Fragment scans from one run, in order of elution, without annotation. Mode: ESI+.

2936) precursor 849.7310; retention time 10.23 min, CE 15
major, 20-100%	86.096 120.081 129.103 226.078 234.122 382.462 387.984 419.746 461.329 498.228 522.078 596.924 616.782 633.241 645.344 647.292 648.065 650.666 671.641 699.708 704.532 741.042 765.123 775.770 786.236 792.412 794.620 794.888 801.176 805.344 805.835 808.529 808.649 815.442 833.172 840.009

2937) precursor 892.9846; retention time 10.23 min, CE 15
major, 20-100%	86.097 120.082 434.912 459.294 575.636 659.212 659.850 704.689 706.559 710.380 716.569 717.429 745.216 750.395 751.402 752.345 767.894 777.055 789.122 803.802 805.095 817.410 823.624 824.487 837.289 837.397 840.523 842.216 851.100 853.892 859.028 859.272 859.608 870.707 885.559 889.041

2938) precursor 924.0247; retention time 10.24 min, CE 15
major, 20-100%	84.080 120.081 129.102 153.101 374.851 503.270 524.785 582.041 619.352 634.014 649.964 713.444 721.783 759.668 771.126 778.182 788.048 808.880 816.636 818.241 821.421 848.772 849.736 863.618 866.156 870.040 872.679 888.529 890.457 891.817 896.732 902.618 910.138 910.396 919.717 921.622

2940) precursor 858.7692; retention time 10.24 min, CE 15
major, 20-100%	106.137 112.892 120.058 168.958 174.880 220.829 381.452 656.166 735.799 752.044 756.821 766.102 797.077 797.161 798.665 802.575 804.186 807.580 807.797 827.012 831.215 832.483 835.910 837.222 838.813 840.035 841.667 841.947 843.896 844.481 852.574 852.610 854.815
minor, 0-20%	806.908 820.563 851.597

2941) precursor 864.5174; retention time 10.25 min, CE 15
major, 20-100%	129.103 167.145 172.838 177.054 204.137 210.091 246.802 379.163 513.612 521.256 573.846 621.326 646.569 740.055 752.934 753.010 758.277 764.815 768.671 777.822 788.410 794.251 795.699 799.387 801.099 802.566 803.393 804.297 804.998 807.754 814.171 831.550 833.120 834.975 836.743 860.058

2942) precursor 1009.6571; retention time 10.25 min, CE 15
major, 20-100%	84.081 224.123 452.663 557.647 604.040 660.633 710.063 715.534 778.577 835.540 848.717 851.181 891.623 913.452 917.133 933.670 938.472 942.124 944.346 946.585 947.034 950.040 951.881 966.284 966.379 967.828 971.175 971.338 976.184 976.987 979.026 992.253 993.668 998.199 1003.544 1004.527

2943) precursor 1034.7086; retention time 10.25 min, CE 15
major, 20-100%	634.313 784.448 804.384 807.218 812.439 820.085 837.409 876.070 928.983 932.552 938.505 950.870 951.512 958.109 961.706 962.625 968.699 983.513 1009.597 1019.608 1023.209
minor, 0-20%	277.984 690.064 759.860 791.850 800.416 872.680 877.477 974.499 983.926 997.689 1009.419 1009.517 1022.395 1029.887 1031.760

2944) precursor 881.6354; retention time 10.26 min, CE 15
major, 20-100%	120.080 129.103 517.245 673.021 679.333 682.810 694.377 699.673 710.388 710.765 730.738 734.726 740.387 741.103 750.714 769.591 770.297 783.025 797.030 800.679 801.715 805.445 809.828 812.247 814.901 817.686 830.646 837.418 847.447 853.097 860.172 870.167 871.977 875.786 875.923 877.000

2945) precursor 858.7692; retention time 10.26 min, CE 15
major, 20-100%	226.824 769.155 769.360 812.396
minor, 0-20%	84.081 129.105 155.082 159.091 372.743 484.281 527.777 550.000 563.666 587.322 634.285 666.775 686.340 687.729 702.370 707.154 715.454 732.601 764.291 768.917 774.442 786.797 799.204 801.306 805.956 810.179 814.753 819.911 825.893 827.237 832.801 847.865

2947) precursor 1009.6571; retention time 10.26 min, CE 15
major, 20-100%	86.098 110.070 628.690 743.416 756.382 780.585 790.955 806.807 807.052 821.803 826.704 827.458 835.537 851.862 853.965 854.075 857.775 860.198 873.174 881.341 901.093 914.914 928.568 928.583 937.062 941.105 945.138 947.162 963.703 966.293 975.932 977.789 992.978 1000.782 1006.637 1006.711

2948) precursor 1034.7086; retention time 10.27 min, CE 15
major, 20-100%	659.375 689.180 705.679 710.223 777.331 782.297 785.286 790.223 807.692 808.438 821.429 823.979 858.780 876.314 895.162 903.423 912.183 928.062 932.074 940.238 944.790 947.858 950.097 951.079 956.667 960.193 960.485 967.157 984.837 985.767 993.372 1007.427 1009.899 1013.407 1017.774 1024.224

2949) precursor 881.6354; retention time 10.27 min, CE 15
major, 20-100%	120.081 129.104 235.108 355.196 544.321 592.652 660.307 706.346 721.342 736.433 740.502 756.117 758.059 781.484 795.769 795.990 807.285 809.450 813.084 815.809 821.416 823.705 828.456 839.203 840.618 845.454 846.194 857.232 857.559 867.514 871.446 871.580 872.578 875.822 876.105 879.971

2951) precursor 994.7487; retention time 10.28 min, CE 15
major, 20-100%	120.941 121.123 700.304 763.399 816.167 849.654 857.283 857.783 865.790 872.654 879.750 895.390 897.522 903.474 904.740 906.532 917.221 923.393 933.269 933.787 936.243 937.605 940.843 941.353 949.190 953.445 957.205 962.002 968.299 968.755 971.000 973.147 980.266 981.960 985.472 988.325

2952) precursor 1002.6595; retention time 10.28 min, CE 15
major, 20-100%	87.968 129.102 483.734 537.616 757.350 779.860 783.561 798.731 816.942 820.440 824.211 830.119 832.882 844.131 856.796 867.508 868.396 883.298 898.962 906.088 911.549 919.360 919.486 927.696 942.929 945.360 947.734 950.851 955.391 968.129 971.327 973.282 977.499 988.670 993.454 998.686

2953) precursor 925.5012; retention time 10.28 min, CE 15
major, 20-100%	629.681 660.734 676.731 697.714 730.416 740.638 763.830 770.388 772.254 780.843 788.569 797.134 803.827 804.941 807.727 811.656 821.405 847.040 854.790 864.741 873.107 873.770 888.568 890.306 896.937 897.363 904.581 907.972 909.342 910.705 915.364 918.497 918.520 918.823 919.561 923.359

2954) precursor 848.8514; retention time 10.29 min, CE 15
major, 20-100%	86.097 120.082 143.088 359.215 368.158 382.234 507.335 578.259 586.675 618.584 630.286 631.640 631.847 636.726 649.379 655.681 687.141 693.831 715.239 717.412 727.386 728.135 738.688 741.756 749.431 752.204 773.391 793.844 794.632 802.736 812.570 823.427 825.273 842.438 844.435 846.643

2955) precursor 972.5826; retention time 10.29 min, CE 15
major, 20-100%	70.065 224.898 275.773 281.851 655.367 796.683 824.987 842.725 857.275 871.856 873.169 876.301 876.466 888.837 903.116 912.066 920.560 932.655 945.778 947.442 965.183 967.999
minor, 0-20%	313.157 750.174 765.589 768.395 799.402 813.047 863.127 882.185 914.350 929.007 932.264 942.184 947.641 965.532

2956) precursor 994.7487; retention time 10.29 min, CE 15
major, 20-100%	168.101 277.174 574.285 611.361 681.729 696.884 734.045 779.886 780.084 818.579 819.280 832.748 852.444 852.861 856.622 865.018 883.507 888.939 896.346 898.073 902.945 911.921 927.515 928.575 945.095 953.488 954.924 955.690 956.953 957.338 975.985 981.423 988.987 989.645 991.643 992.806

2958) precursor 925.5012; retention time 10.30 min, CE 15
major, 20-100%	270.051 411.403 703.582 787.906 789.666 883.563 885.034 890.485 914.227 920.103 923.166
minor, 0-20%	120.081 234.128 308.159 486.858 568.490 640.814 669.646 684.815 690.956 739.411 810.290 814.932 815.837 824.086 837.455 841.609 856.853 862.918 865.278 872.461 872.646 877.974 888.436 888.678 889.127

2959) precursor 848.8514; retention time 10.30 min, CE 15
major, 20-100%	120.081 129.105 136.077 159.092 165.995 173.126 476.966 523.488 536.176 545.287 608.273 611.222 617.316 623.866 674.324 674.607 704.063 716.938 718.578 725.154 727.414 732.737 735.271 744.365 746.701 753.938 771.088 778.158 778.408 814.458 830.485 831.203 831.858 835.010 840.514 845.425

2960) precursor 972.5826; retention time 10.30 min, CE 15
major, 20-100%	84.044 84.081 86.098 120.082 231.099 483.253 695.147 709.492 749.765 755.843 756.116 783.625 799.519 815.403 828.924 855.889 856.202 861.585 866.464 866.912 867.121 889.988 891.738 893.357 898.816 907.631 910.820 921.447 930.893 934.190 945.844 952.679 954.309 958.821 960.788 964.118

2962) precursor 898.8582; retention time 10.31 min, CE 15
major, 20-100%	83.965 149.983 273.168 376.923 498.137 778.718 780.645 781.975 787.884 793.732 799.420 809.110 811.809 815.554 817.280 828.902 829.616 836.343 848.390 849.339 855.514 856.430 861.052 869.891 870.362 870.825 872.776 876.320 876.682 877.780 879.271 879.957 886.332 889.003 891.516 894.085

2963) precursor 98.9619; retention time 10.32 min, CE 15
major, 20-100%	54.332 56.116 92.481

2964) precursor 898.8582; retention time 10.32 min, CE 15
major, 20-100%	86.097 120.081 136.075 138.904 240.037 290.987 690.094 693.801 699.391 707.913 718.078 731.880 738.848 747.408 751.374 771.587 784.281 789.275 793.180 800.432 803.963 804.769 829.723 831.726 840.472 853.683 855.713 856.439 856.554 858.288 867.585 869.582 869.760 887.814 888.844 895.381

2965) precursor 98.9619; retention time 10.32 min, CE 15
major, 20-100%	50.669

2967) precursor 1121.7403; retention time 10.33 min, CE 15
major, 20-100%	908.877 921.787 943.271 949.118 956.579 957.572 965.077 965.166 1001.198 1003.403 1015.367 1016.317 1018.426 1018.743 1020.778 1022.365 1035.477 1038.537 1052.127 1057.225 1065.119 1082.389 1082.861 1083.708 1084.574 1088.692 1099.118 1100.115 1102.533 1102.995 1110.156 1111.041 1115.307 1116.374 1117.569 1119.881

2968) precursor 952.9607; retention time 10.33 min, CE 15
major, 20-100%	84.081 564.159 689.220 736.995 747.391 797.788 808.623 820.557 833.857 835.120 850.174 866.901 869.209 882.118 883.950 896.617 899.279 899.790 902.766 910.065 915.861 917.579 920.058 921.622 924.359 932.694 933.481 939.108 939.516 942.426 942.889 945.369 946.047 947.804 948.046 950.528

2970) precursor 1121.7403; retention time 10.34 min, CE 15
major, 20-100%	110.069 116.037 414.853 757.783 777.089 785.883 803.197 819.284 867.429 874.496 889.231 892.062 898.689 909.513 914.483 922.461 954.035 959.403 988.548 991.723 1020.945 1047.004 1051.012 1051.755 1053.876 1060.196 1062.026 1065.904 1068.044 1075.451 1081.740 1094.131 1099.925 1116.393 1118.330 1118.941

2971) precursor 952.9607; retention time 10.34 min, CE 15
major, 20-100%	242.219 313.128 568.311 619.894 636.528 686.034 693.805 730.549 790.438 799.517 815.993 830.420 833.412 837.820 839.161 843.545 844.431 856.944 859.460 863.387 863.605 889.448 895.392 897.882 918.084 918.476 918.810 921.278 928.275 931.501 934.458 937.540 939.182 940.762 942.748 944.467

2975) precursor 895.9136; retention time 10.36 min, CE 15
major, 20-100%	357.140 608.293 636.353 696.176 699.029 707.204 715.672 717.254 748.504 757.466 773.349 782.643 783.200 784.183 802.336 809.345 810.383 823.340 830.741 831.171 831.229 839.028 840.206 841.970 847.610 848.634 857.914 858.871 862.293 866.973 871.213 873.840 877.779 880.794 885.932 890.328

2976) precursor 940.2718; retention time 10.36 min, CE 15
major, 20-100%	84.081 155.083 587.972 602.849 617.211 666.110 676.604 684.003 685.039 755.043 764.211 775.897 781.249 816.769 820.749 840.052 862.642 868.435 873.064 878.361 887.060 893.834 897.060 898.810 904.459 909.434 913.861 920.226 921.435 930.175 932.316 932.575 932.874 933.157 936.042 938.239

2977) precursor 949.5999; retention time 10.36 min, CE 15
major, 20-100%	86.056 120.083 215.003 611.296 674.309 686.045 739.843 747.372 752.210 785.006 785.553 825.089 846.547 848.861 848.913 849.762 854.947 855.563 865.573 866.223 880.000 886.133 887.598 889.829 891.722 895.962 896.219 900.065 902.317 903.111 909.612 925.301 928.987 939.858 941.373 947.347

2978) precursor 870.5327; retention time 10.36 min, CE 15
major, 20-100%	70.065 303.138 396.263 397.233 535.596 553.304 574.966 679.569 682.236 715.879 717.134 723.321 724.407 725.262 727.080 731.713 739.788 758.421 763.842 772.583 787.103 799.123 800.193 810.553 815.946 816.771 817.943 818.404 820.505 821.577 842.189 846.783 855.253 865.822 867.041 868.376

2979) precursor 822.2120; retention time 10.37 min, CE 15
major, 20-100%	84.080 226.124 277.085 286.142 308.167 338.145 520.747 572.271 580.378 604.243 655.083 658.397 664.627 675.387 700.392 729.918 734.381 736.889 740.097 753.255 754.910 761.936 767.070 767.425 769.022 770.525 799.637 799.686 806.696 817.685 818.753 819.059
minor, 0-20%	499.242 738.161 795.716 798.933

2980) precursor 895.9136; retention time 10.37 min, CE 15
major, 20-100%	110.072 385.151 402.703 486.812 594.289 624.331 650.465 659.589 676.372 681.995 716.224 717.624 721.394 735.911 737.903 750.542 764.960 791.133 799.440 803.077 824.424 829.722 830.897 835.190 836.397 839.788 850.902 852.740 864.286 865.969 870.924 872.648 877.000 879.620 886.029 888.113

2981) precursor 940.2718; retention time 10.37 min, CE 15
major, 20-100%	266.109 383.701 419.193 604.227 606.841 614.851 638.814 652.362 653.507 717.330 717.365 719.394 770.034 789.193 801.678 805.769 806.322 814.692 823.377 823.437 828.842 829.811 830.604 833.417 838.737 846.029 871.292 876.291 885.593 891.281 895.462 904.102 907.437 918.665 919.751 933.450

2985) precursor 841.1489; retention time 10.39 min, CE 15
major, 20-100%	50.912 61.893 62.970 64.994 82.061 86.865 120.127 121.008 139.166 239.873 241.827 326.100 346.176 411.656 498.589 741.477 783.895 791.290 792.742 810.334 818.336 819.014 827.460 830.825 832.628 839.307 839.460
minor, 0-20%	63.067 134.177 385.399 451.797 466.803 717.934 749.670 757.296 777.670

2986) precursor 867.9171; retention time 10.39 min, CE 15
major, 20-100%	732.971 749.478 783.123 852.769 856.306
minor, 0-20%	154.087 188.099 319.195 344.143 379.732 476.281 493.297 528.702 607.993 635.331 665.896 687.328 695.723 740.246 744.117 751.581 751.721 752.936 757.991 767.307 769.472 787.245 787.586 817.162 831.149 835.093 839.179 844.622 847.165 857.690 865.301

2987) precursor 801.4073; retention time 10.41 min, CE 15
major, 20-100%	84.081 110.062 113.987 121.084 129.102 135.071 136.075 141.070 159.096 172.111 187.072 242.190 270.087 295.154 326.152 364.893 454.138 467.226 483.730 507.239 524.774 556.822 573.231 581.465 585.299 595.678 608.829 613.896 619.372 668.378 690.176 697.324 720.434 734.714 749.668 777.561

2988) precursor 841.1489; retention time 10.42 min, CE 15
major, 20-100%	70.066 84.044 84.080 86.095 96.045 120.080 127.088 136.076 227.176 290.149 307.112 331.697 339.166 343.168 529.889 563.108 590.316 623.367 627.365 665.729 677.850 682.282 694.688 710.935 747.068 752.443 753.466 770.901 782.166 801.109 802.947 803.885 819.746 823.075 831.922 839.618

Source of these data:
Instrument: Waters SYNAPT G2-S
